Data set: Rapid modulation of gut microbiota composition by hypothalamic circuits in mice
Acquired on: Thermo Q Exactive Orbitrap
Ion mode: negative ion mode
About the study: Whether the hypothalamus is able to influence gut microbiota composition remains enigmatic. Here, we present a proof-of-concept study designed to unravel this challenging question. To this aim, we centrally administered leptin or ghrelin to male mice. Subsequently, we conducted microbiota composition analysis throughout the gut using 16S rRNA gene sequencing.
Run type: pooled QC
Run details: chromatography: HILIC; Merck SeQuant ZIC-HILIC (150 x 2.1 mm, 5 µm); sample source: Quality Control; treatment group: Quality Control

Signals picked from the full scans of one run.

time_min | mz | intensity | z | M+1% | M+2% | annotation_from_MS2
4.76 | 134.048 | 1.3e6 | 1 | 5 | 4 |
4.76 | 86.000 | 1.3e6 | - | - | - |
4.82 | 187.073 | 5.8e6 | 1 | 7 | - |
4.82 | 92.008 | 1.9e6 | 1 | 6 | - |
4.87 | 147.031 | 2.4e6 | 1 | 5 | - |
4.93 | 228.994 | 3.0e7 | - | - | - |
4.93 | 226.997 | 6.3e6 | 1 | 6 | 3 |
4.93 | 61.988 | 4.9e6 | - | - | - |
4.93 | 254.015 | 1.6e6 | 1 | 6 | - |
4.93 | 86.000 | 1.3e6 | - | - | - |
4.93 | 404.193 | 1.3e6 | 1 | 16 | - |
4.93 | 132.869 | 1.2e6 | - | - | - |
4.98 | 195.052 | 5.3e6 | 1 | 6 | 2 |
4.98 | 117.021 | 2.2e6 | - | - | - |
4.98 | 421.136 | 1.1e6 | 1 | 21 | - | C18H21N4O8-
5.04 | 91.004 | 7.4e7 | - | - | - |
5.04 | 279.039 | 1.0e7 | 1 | 8 | 29 |
5.09 | 289.068 | 2.3e7 | 1 | 10 | 2 |
5.09 | 243.062 | 1.4e7 | 1 | 9 | 1 |
5.09 | 306.058 | 7.1e6 | 1 | 9 | 2 |
5.09 | 349.089 | 1.9e6 | 1 | 12 | - |
5.15 | 151.027 | 9.7e7 | 1 | 6 | - |
5.15 | 91.004 | 7.8e7 | 1 | 2 | - |
5.15 | 395.096 | 3.5e6 | 1 | 14 | - |
5.15 | 303.060 | 2.4e6 | 1 | 11 | - |
5.15 | 758.358 | 2.3e6 | 1 | 41 | 14 |
5.15 | 152.024 | 1.4e6 | - | - | - |
5.15 | 214.022 | 1.1e6 | - | - | - |
5.20 | 666.319 | 3.8e6 | 1 | 34 | 7 |
5.31 | 133.016 | 4.7e7 | 1 | 4 | 1 |
5.31 | 173.058 | 1.9e6 | 1 | 7 | - |
5.31 | 115.005 | 1.3e6 | 1 | 4 | - |
5.31 | 86.000 | 1.1e6 | - | - | - |
5.36 | 91.004 | 7.7e7 | - | - | - |
5.42 | 173.010 | 5.3e6 | 1 | 6 | 2 |
5.53 | 129.021 | 1.1e6 | 1 | 7 | - |
5.58 | 128.037 | 1.8e6 | - | - | - |
5.86 | 89.025 | 5.0e6 | - | - | - |
5.86 | 514.253 | 1.2e6 | - | - | - |
5.91 | 514.285 | 1.8e8 | 1 | 31 | 4 |
5.91 | 517.284 | 1.9e6 | 1 | 19 | 4 |
6.01 | 91.004 | 7.1e7 | - | - | - |
6.01 | 500.269 | 2.8e6 | - | - | - |
6.01 | 357.080 | 2.1e6 | - | - | - |
6.07 | 512.269 | 1.2e8 | 1 | 30 | - | C26H42NO7S-
6.13 | 510.253 | 3.3e6 | 1 | 26 | - |
6.13 | 487.237 | 2.3e6 | - | - | - |
6.18 | 133.016 | 3.0e7 | - | - | - |
6.18 | 89.025 | 6.3e6 | - | - | - |
6.18 | 203.068 | 2.4e6 | - | - | - |
6.24 | 209.067 | 5.5e6 | 1 | 8 | - |
6.24 | 92.008 | 2.2e6 | - | - | - |
6.24 | 61.988 | 1.3e6 | - | - | - |
6.62 | 766.542 | 1.7e6 | 1 | 46 | 13 |
6.79 | 742.540 | 1.4e6 | 1 | 45 | - |
6.85 | 91.004 | 9.0e7 | 1 | 2 | - |
7.01 | 514.285 | 5.0e8 | 1 | 30 | 4 |
7.01 | 128.574 | 2.1e6 | - | - | - |
7.11 | 512.268 | 4.0e6 | 1 | 28 | - |
7.11 | 313.023 | 2.1e6 | - | - | - |
7.11 | 528.263 | 1.4e6 | - | - | - |
7.11 | 706.314 | 1.2e6 | 1 | 40 | - |
7.17 | 237.026 | 6.2e6 | 1 | 7 | - |
7.17 | 173.010 | 6.0e6 | 1 | 5 | - |
7.17 | 99.010 | 3.3e6 | 1 | 4 | - |
7.17 | 129.021 | 2.9e6 | - | - | - |
7.17 | 180.982 | 2.5e6 | - | - | - |
7.17 | 219.015 | 2.4e6 | 1 | 7 | - |
7.17 | 530.279 | 2.0e6 | 1 | 34 | 4 |
7.17 | 143.000 | 1.8e6 | 1 | 5 | - |
7.17 | 111.010 | 1.7e6 | - | - | - |
7.17 | 112.989 | 1.1e6 | - | - | - |
7.22 | 228.994 | 2.4e7 | 1 | 5 | 1 |
7.22 | 226.997 | 1.8e7 | 1 | 6 | - |
7.22 | 254.016 | 1.6e7 | 1 | 7 | 2 |
7.22 | 117.021 | 2.3e6 | - | - | - |
7.22 | 325.041 | 1.5e6 | - | - | - |
7.22 | 145.015 | 1.1e6 | 1 | 5 | - |
7.22 | 236.005 | 1.1e6 | - | - | - |
7.28 | 166.019 | 8.8e6 | - | - | - |
7.28 | 112.987 | 7.1e6 | - | - | - |
7.28 | 128.037 | 2.5e6 | - | - | - |
7.28 | 221.031 | 1.4e6 | - | - | - |
7.33 | 197.067 | 2.6e6 | 1 | 8 | - |
7.33 | 151.062 | 2.4e6 | - | - | - |
7.33 | 288.619 | 2.3e6 | 2 | 36 | - |
7.33 | 199.998 | 1.3e6 | 2 | 17 | - |
7.38 | 267.074 | 1.1e8 | 1 | 11 | 1 |
7.38 | 133.016 | 2.9e7 | 1 | 4 | 1 |
7.38 | 270.946 | 1.6e7 | 1 | 6 | 98 |
7.38 | 80.917 | 4.2e6 | - | - | - |
7.38 | 313.079 | 4.1e6 | - | - | - | C11H13N4O7-
7.38 | 135.033 | 1.4e6 | 1 | 8 | - |
7.38 | 254.951 | 1.3e6 | 1 | 7 | 102 |
7.44 | 61.988 | 4.2e6 | - | - | - |
7.44 | 495.119 | 3.4e6 | 1 | 24 | - |
7.44 | 348.087 | 2.4e6 | 1 | 13 | 5 |
7.44 | 191.021 | 1.8e6 | 1 | 6 | - |
7.44 | 195.052 | 1.3e6 | 1 | 6 | - |
7.44 | 146.029 | 1.2e6 | 1 | 20 | 6 |
7.49 | 117.021 | 9.7e6 | 1 | 5 | 1 |
7.49 | 89.025 | 9.7e6 | 1 | 4 | 1 |
7.49 | 266.088 | 1.3e6 | - | - | - |
7.55 | 553.101 | 8.3e6 | 1 | 24 | - |
7.55 | 126.937 | 1.1e6 | 1 | 4 | 64 |
7.55 | 183.993 | 1.0e6 | 1 | 14 | - |
7.60 | 89.025 | 1.2e7 | - | - | - |
7.60 | 530.279 | 7.8e6 | 1 | 29 | - |
7.60 | 464.315 | 2.5e6 | - | - | - |
7.60 | 152.003 | 1.6e6 | - | - | - |
7.60 | 619.291 | 1.6e6 | - | - | - |
7.60 | 524.278 | 1.3e6 | - | - | - |
7.60 | 225.008 | 1.1e6 | - | - | - |
7.66 | 124.993 | 3.7e7 | - | - | - |
7.66 | 436.283 | 4.4e6 | - | - | - | C21H43NO6P-
7.66 | 229.156 | 3.1e6 | 1 | 11 | - |
7.71 | 91.004 | 1.4e8 | 1 | 0 | - |
7.71 | 301.024 | 7.1e6 | - | - | - |
7.71 | 476.278 | 5.8e6 | 1 | 25 | - |
7.71 | 92.008 | 3.2e6 | - | - | - |
7.71 | 128.037 | 2.9e6 | - | - | - |
7.71 | 132.869 | 1.5e6 | - | - | - |
7.82 | 175.026 | 4.9e8 | 1 | 7 | 1 |
7.82 | 351.057 | 5.0e7 | 1 | 12 | - | C12H15O12-
7.82 | 480.309 | 1.5e7 | 1 | 25 | - |
7.82 | 238.021 | 1.0e7 | 1 | 7 | 2 |
7.82 | 309.046 | 5.6e6 | 1 | 11 | 3 |
7.82 | 115.005 | 4.1e6 | 1 | 4 | - |
7.82 | 478.294 | 3.1e6 | 1 | 25 | - | LPE 18:1, C23H46NO7P [M-H]-
7.82 | 211.002 | 3.0e6 | 1 | 7 | 39 |
7.88 | 452.278 | 1.2e7 | 1 | 22 | - | LPE 16:0, C21H44NO7P [M-H]-
7.88 | 266.088 | 1.4e6 | - | - | - |
7.88 | 243.062 | 1.1e6 | - | - | - |
7.98 | 226.997 | 4.1e6 | - | - | - |
7.98 | 128.037 | 3.1e6 | - | - | - |
7.98 | 314.208 | 1.1e6 | 1 | 14 | - |
7.98 | 80.965 | 1.0e6 | - | - | - |
8.04 | 288.619 | 4.9e6 | 2 | 28 | - |
8.04 | 301.024 | 3.5e6 | - | - | - |
8.04 | 578.247 | 1.1e6 | - | - | - |
8.09 | 124.993 | 2.2e7 | 1 | 2 | 4 |
8.15 | 826.561 | 2.8e6 | 1 | 51 | 29 |
8.15 | 382.101 | 2.5e6 | - | - | - | C14H16N5O8-
8.20 | 215.141 | 1.4e6 | - | - | - |
8.26 | 300.193 | 3.5e6 | 1 | 14 | - |
8.26 | 179.057 | 2.6e6 | 1 | 6 | - |
8.26 | 225.062 | 2.3e6 | 1 | 7 | - |
8.31 | 164.073 | 1.9e7 | - | - | - |
8.31 | 802.563 | 4.3e6 | 1 | 47 | 17 | PC 34:2, C42H80NO8P [M+HCOO]-
8.31 | 174.100 | 1.5e6 | - | - | - |
8.37 | 830.593 | 1.4e6 | 1 | 51 | 15 |
8.42 | 194.104 | 3.9e7 | 1 | 7 | 1 |
8.42 | 180.017 | 1.2e6 | - | - | - |
8.48 | 157.038 | 2.0e7 | - | - | - |
8.48 | 128.037 | 2.6e6 | - | - | - |
8.53 | 130.089 | 5.1e6 | 1 | 6 | - |
8.53 | 286.177 | 5.0e6 | 1 | 13 | - |
8.53 | 371.230 | 4.9e6 | 1 | 16 | - |
8.53 | 330.203 | 4.5e6 | 1 | 15 | - | C15H28N3O5-
8.53 | 135.031 | 2.7e6 | 1 | 3 | - |
8.53 | 357.215 | 2.6e6 | 1 | 16 | - |
8.53 | 295.609 | 2.6e6 | 2 | 27 | - |
8.53 | 318.149 | 2.4e6 | 1 | 11 | - |
8.53 | 173.010 | 2.2e6 | 1 | 6 | - |
8.53 | 105.020 | 2.0e6 | 1 | 4 | - |
8.53 | 514.284 | 1.4e6 | 1 | 30 | - |
8.53 | 427.256 | 1.3e6 | 1 | 26 | - |
8.53 | 383.230 | 1.2e6 | 1 | 21 | - |
8.53 | 266.088 | 1.1e6 | 1 | 11 | 51 |
8.58 | 91.004 | 1.5e8 | 1 | 2 | - |
8.58 | 133.016 | 3.7e7 | 1 | 5 | 1 | C4H5O5-
8.58 | 61.988 | 3.9e6 | - | - | - |
8.58 | 364.188 | 2.5e6 | - | - | - |
8.58 | 149.996 | 2.2e6 | 1 | 6 | - |
8.58 | 299.098 | 1.6e6 | - | - | - |
8.58 | 358.199 | 1.3e6 | 1 | 15 | - |
8.58 | 235.109 | 1.1e6 | - | - | - |
8.58 | 155.000 | 1.1e6 | - | - | - |
8.64 | 182.989 | 2.5e7 | 1 | 3 | - |
8.64 | 228.994 | 1.6e7 | - | - | - |
8.64 | 112.987 | 5.5e6 | 1 | 2 | - |
8.64 | 254.015 | 1.3e6 | - | - | - |
8.64 | 283.078 | 1.2e6 | - | - | - |
8.69 | 201.125 | 9.5e6 | 1 | 8 | - |
8.69 | 387.225 | 1.1e6 | 1 | 19 | - |
8.74 | 437.217 | 2.1e6 | 1 | 22 | 30 |
8.74 | 401.241 | 2.1e6 | 1 | 14 | - |
8.74 | 316.188 | 1.7e6 | - | - | - |
8.74 | 366.180 | 1.6e6 | 1 | 18 | 34 |
8.74 | 352.165 | 1.2e6 | - | - | - | C14H27ClN3O5-
8.80 | 167.022 | 4.3e7 | 1 | 6 | - |
8.80 | 747.567 | 5.2e6 | 1 | 42 | 11 |
8.85 | 80.975 | 9.6e6 | - | - | - |
8.85 | 414.236 | 5.9e6 | 1 | 18 | - | C18H32N5O6-
8.85 | 450.213 | 3.3e6 | 1 | 19 | - |
8.85 | 235.109 | 1.7e6 | - | - | - |
8.85 | 737.539 | 1.4e6 | 1 | 44 | 30 |
8.90 | 217.049 | 2.6e7 | 1 | 7 | 32 |
8.90 | 226.997 | 8.8e6 | 1 | 6 | - |
8.90 | 82.972 | 5.9e6 | - | - | - |
8.90 | 175.026 | 5.4e6 | 1 | 6 | 1 | C6H7O6-
8.90 | 357.089 | 3.1e6 | 1 | 13 | 3 |
8.90 | 128.037 | 2.5e6 | - | - | - |
8.90 | 181.073 | 1.8e6 | - | - | - |
8.90 | 344.183 | 1.6e6 | - | - | - |
8.90 | 415.220 | 1.5e6 | 1 | 18 | - |
8.90 | 578.302 | 1.0e6 | - | - | - |
8.96 | 80.975 | 3.9e7 | - | - | - |
8.96 | 256.059 | 2.3e7 | 1 | 9 | 30 |
8.96 | 554.303 | 6.1e6 | 1 | 26 | 31 |
8.96 | 564.331 | 3.9e6 | 1 | 29 | - | LPC 18:2, C26H50NO7P [M+HCOO]-
8.96 | 231.135 | 3.4e6 | - | - | - |
8.96 | 267.111 | 1.4e6 | - | - | - |
8.96 | 257.819 | 1.0e6 | - | - | - |
9.01 | 558.334 | 9.9e6 | 1 | 25 | 29 |
9.01 | 568.362 | 5.1e6 | 1 | 28 | - | LPC 18:0, C26H54NO7P [M+HCOO]-
9.01 | 556.318 | 1.5e6 | 1 | 29 | 13 |
9.01 | 70.946 | 1.3e6 | - | - | - |
9.07 | 540.330 | 1.0e7 | 1 | 27 | 6 | LPC 16:0, C24H50NO7P [M+HCOO]-
9.07 | 265.119 | 1.1e6 | - | - | - |
9.12 | 296.617 | 6.8e7 | 2 | 31 | - |
9.12 | 530.301 | 2.1e7 | 1 | 25 | 30 |
9.12 | 297.615 | 4.2e6 | 2 | 37 | - |
9.12 | 148.045 | 2.8e6 | - | - | - |
9.18 | 82.972 | 2.0e7 | - | - | - |
9.18 | 217.049 | 2.0e7 | 1 | 6 | 33 |
9.18 | 594.241 | 1.3e7 | 1 | 30 | 8 |
9.18 | 245.043 | 4.9e6 | 1 | 7 | 34 |
9.18 | 140.977 | 1.8e6 | - | - | - |
9.18 | 184.021 | 1.5e6 | - | - | - |
9.23 | 197.809 | 1.3e7 | 1 | 2 | 48 |
9.23 | 195.812 | 1.0e7 | - | - | - |
9.23 | 164.837 | 5.3e6 | - | - | - |
9.23 | 257.819 | 2.4e6 | - | - | - |
9.23 | 61.988 | 1.5e6 | - | - | - |
9.23 | 201.803 | 1.3e6 | - | - | - |
9.28 | 215.034 | 1.7e8 | 1 | 7 | 32 |
9.28 | 146.083 | 1.9e6 | - | - | - |
9.33 | 225.062 | 8.2e6 | 1 | 7 | - |
9.33 | 70.946 | 6.4e6 | - | - | - |
9.33 | 179.057 | 5.2e6 | - | - | - |
9.33 | 259.130 | 1.1e6 | 1 | 15 | - |
9.39 | 80.975 | 8.9e7 | 1 | 1 | 40 |
9.39 | 72.943 | 5.3e6 | - | - | - |
9.39 | 87.973 | 4.2e6 | - | - | - |
9.44 | 70.946 | 7.2e6 | - | - | - |
9.44 | 140.977 | 6.1e6 | - | - | - |
9.44 | 142.974 | 5.7e6 | - | - | - |
9.44 | 195.977 | 4.9e6 | - | - | - |
9.44 | 193.980 | 4.0e6 | - | - | - |
9.44 | 89.970 | 2.6e6 | - | - | - |
9.44 | 197.974 | 2.6e6 | - | - | - |
9.44 | 144.971 | 1.8e6 | - | - | - |
9.44 | 125.948 | 1.3e6 | - | - | - |
9.50 | 80.975 | 8.5e7 | 1 | 1 | 22 |
9.50 | 208.935 | 1.3e6 | - | - | - |
9.55 | 160.843 | 4.2e7 | 1 | 2 | 95 |
9.55 | 164.837 | 1.3e7 | 1 | 2 | 9 |
9.55 | 61.988 | 5.0e6 | - | - | - |
9.55 | 218.966 | 3.2e6 | - | - | - |
9.55 | 158.848 | 2.6e6 | - | - | - |
9.55 | 187.110 | 2.2e6 | - | - | - |
9.55 | 289.069 | 2.2e6 | 1 | 10 | 32 |
9.55 | 221.094 | 2.0e6 | - | - | - |
9.61 | 133.016 | 5.7e7 | 1 | 4 | 1 |
9.61 | 226.997 | 1.0e7 | 1 | 6 | 3 |
9.61 | 115.005 | 2.2e6 | - | - | - |
9.61 | 135.031 | 2.0e6 | 1 | 3 | - |
9.61 | 173.010 | 1.8e6 | 1 | 7 | - |
9.61 | 116.073 | 1.5e6 | - | - | - |
9.61 | 105.020 | 1.3e6 | - | - | - |
9.61 | 293.114 | 1.2e6 | - | - | - |
9.61 | 245.114 | 1.1e6 | - | - | - |
9.66 | 112.987 | 4.7e6 | - | - | - |
9.66 | 231.135 | 1.2e6 | 1 | 12 | - |
9.71 | 91.004 | 1.6e8 | - | - | - |
9.71 | 343.199 | 3.1e6 | 1 | 14 | - |
9.71 | 305.018 | 2.9e6 | - | - | - |
9.71 | 379.176 | 2.8e6 | 1 | 15 | 28 |
9.71 | 257.819 | 2.6e6 | - | - | - |
9.71 | 255.822 | 2.6e6 | - | - | - |
9.71 | 258.146 | 1.8e6 | - | - | - |
9.71 | 244.130 | 1.5e6 | - | - | - |
9.77 | 217.120 | 4.5e6 | 1 | 8 | - |
9.77 | 251.104 | 2.3e6 | 1 | 12 | - |
9.87 | 215.034 | 7.2e7 | 1 | 7 | 32 |
9.87 | 225.062 | 4.2e7 | 1 | 8 | 1 |
9.87 | 179.057 | 2.8e7 | 1 | 7 | 1 |
9.87 | 89.025 | 9.7e6 | 1 | 3 | - |
9.87 | 117.021 | 6.9e6 | - | - | - |
9.87 | 124.009 | 4.6e6 | - | - | - |
9.87 | 161.047 | 2.8e6 | 1 | 6 | - |
9.87 | 119.036 | 2.5e6 | - | - | - |
9.87 | 113.026 | 1.8e6 | - | - | - |
9.87 | 143.036 | 1.7e6 | - | - | - |
9.87 | 71.014 | 1.3e6 | - | - | - |
9.93 | 180.068 | 1.8e7 | - | - | - |
9.93 | 242.052 | 4.6e6 | 1 | 4 | - |
9.93 | 529.261 | 1.4e6 | - | - | - |
9.93 | 190.095 | 1.3e6 | - | - | - |
9.93 | 288.156 | 1.2e6 | 1 | 11 | - |
9.93 | 322.141 | 1.1e6 | - | - | - |
9.98 | 91.002 | 1.1e6 | - | - | - |
10.03 | 152.050 | 4.7e6 | - | - | - |
10.03 | 154.047 | 1.4e6 | - | - | - |
10.03 | 163.082 | 1.0e6 | - | - | - |
10.14 | 197.809 | 4.5e6 | - | - | - |
10.14 | 195.812 | 3.5e6 | 1 | 3 | - |
10.14 | 174.042 | 2.9e6 | 1 | 6 | - |
10.14 | 199.806 | 1.9e6 | - | - | - |
10.14 | 315.167 | 1.2e6 | 1 | 12 | - |
10.24 | 160.843 | 6.8e6 | - | - | - |
10.24 | 162.840 | 6.4e6 | - | - | - |
10.24 | 164.837 | 2.1e6 | - | - | - |
10.29 | 231.932 | 1.2e7 | - | - | - |
10.29 | 182.998 | 3.7e6 | - | - | - |
10.29 | 101.025 | 3.5e6 | - | - | - |
10.29 | 152.997 | 2.8e6 | - | - | - |
10.29 | 337.044 | 1.5e6 | - | - | - | C10H14N2O9P-
10.29 | 187.943 | 1.2e6 | - | - | - |
10.35 | 254.982 | 1.1e7 | 1 | 6 | 4 |
10.35 | 82.972 | 9.7e6 | - | - | - |
10.35 | 89.025 | 7.2e6 | - | - | - |
10.35 | 111.021 | 2.3e6 | - | - | - |
10.35 | 255.822 | 1.6e6 | - | - | - |
10.35 | 257.819 | 1.5e6 | - | - | - |
10.40 | 185.023 | 4.0e6 | - | - | - |
10.40 | 91.001 | 1.1e6 | - | - | - |
10.45 | 91.004 | 1.8e8 | - | - | - |
10.45 | 128.037 | 6.8e6 | 1 | 6 | 1 |
10.45 | 115.005 | 1.9e6 | - | - | - |
10.45 | 309.058 | 1.5e6 | - | - | - |
10.45 | 173.094 | 1.3e6 | - | - | - |
10.51 | 82.972 | 1.4e7 | - | - | - |
10.51 | 366.080 | 6.0e6 | - | - | - |
10.51 | 190.019 | 1.5e6 | - | - | - |
10.56 | 93.009 | 1.8e6 | 1 | 4 | - |
10.61 | 111.021 | 2.4e6 | 1 | 5 | - |
10.61 | 120.929 | 1.2e6 | - | - | - |
10.67 | 118.932 | 3.6e6 | - | - | - |
10.67 | 164.073 | 1.6e6 | 1 | 9 | - |
10.72 | 128.961 | 2.0e8 | 1 | 2 | 8 |
10.72 | 296.882 | 1.9e7 | 1 | 5 | 20 |
10.72 | 212.922 | 1.5e7 | 1 | 3 | 14 |
10.72 | 380.844 | 9.4e6 | 1 | 5 | 28 |
10.72 | 464.805 | 3.6e6 | 1 | 6 | 37 |
10.72 | 548.765 | 2.2e6 | 1 | 9 | 40 |
10.72 | 148.045 | 1.9e6 | - | - | - |
10.72 | 130.089 | 1.9e6 | 1 | 7 | - |
10.77 | 128.957 | 1.1e6 | - | - | - |
10.88 | 91.004 | 2.2e8 | 1 | 2 | 1 |
10.93 | 286.978 | 6.9e6 | - | - | - |
10.93 | 207.052 | 1.2e6 | - | - | - |
10.98 | 124.009 | 3.1e8 | 1 | 2 | 4 |
10.98 | 249.022 | 3.9e7 | - | - | - |
10.98 | 125.008 | 2.4e6 | - | - | - |
10.98 | 125.006 | 1.1e6 | - | - | - |
11.09 | 387.115 | 6.3e6 | 1 | 15 | 3 | C13H23O13-
11.09 | 377.086 | 1.4e6 | - | - | - |
11.09 | 160.063 | 1.2e6 | - | - | - |
11.15 | 118.052 | 1.1e8 | 1 | 5 | 1 |
11.15 | 133.016 | 4.2e7 | 1 | 4 | 1 | C4H5O5-
11.15 | 123.063 | 1.5e7 | - | - | - |
11.15 | 61.988 | 4.6e6 | - | - | - |
11.15 | 331.162 | 3.4e6 | - | - | - |
11.15 | 231.932 | 3.1e6 | - | - | - |
11.15 | 135.032 | 2.7e6 | 1 | 6 | - |
11.15 | 88.041 | 2.6e6 | - | - | - |
11.15 | 304.151 | 2.6e6 | - | - | - | C12H22N3O6-
11.15 | 274.141 | 1.7e6 | - | - | - |
11.15 | 345.178 | 1.3e6 | 1 | 15 | - |
11.15 | 173.010 | 1.2e6 | - | - | - |
11.15 | 72.009 | 1.2e6 | - | - | - |
11.15 | 115.005 | 1.0e6 | - | - | - |
11.20 | 195.052 | 2.3e6 | 1 | 5 | - |
11.20 | 191.050 | 2.0e6 | - | - | - |
11.20 | 196.029 | 1.3e6 | - | - | - |
11.20 | 302.136 | 1.2e6 | - | - | - |
11.30 | 130.063 | 1.3e8 | 1 | 4 | - |
11.30 | 88.041 | 3.3e7 | 1 | 3 | - |
11.30 | 261.132 | 1.5e7 | - | - | - |
11.30 | 245.043 | 1.4e7 | - | - | - | C6H14O8P-
11.30 | 176.069 | 3.1e6 | - | - | - |
11.30 | 131.060 | 1.4e6 | - | - | - |
11.30 | 198.050 | 1.1e6 | - | - | - |
11.30 | 472.178 | 1.1e6 | - | - | - |
11.36 | 110.987 | 1.1e7 | - | - | - |
11.36 | 78.959 | 1.6e6 | - | - | - |
11.36 | 112.053 | 1.5e6 | - | - | - |
11.41 | 80.975 | 2.3e6 | - | - | - |
11.41 | 111.021 | 1.3e6 | - | - | - |
11.46 | 159.079 | 4.3e6 | - | - | - |
11.51 | 146.047 | 2.6e7 | 1 | 4 | - |
11.51 | 236.016 | 9.9e6 | - | - | - |
11.51 | 214.034 | 9.9e6 | - | - | - |
11.51 | 304.003 | 6.0e6 | - | - | - |
11.51 | 371.990 | 3.9e6 | - | - | - |
11.51 | 439.978 | 2.3e6 | - | - | - |
11.57 | 112.987 | 2.3e8 | 1 | 2 | 1 |
11.57 | 248.961 | 5.2e7 | - | - | - |
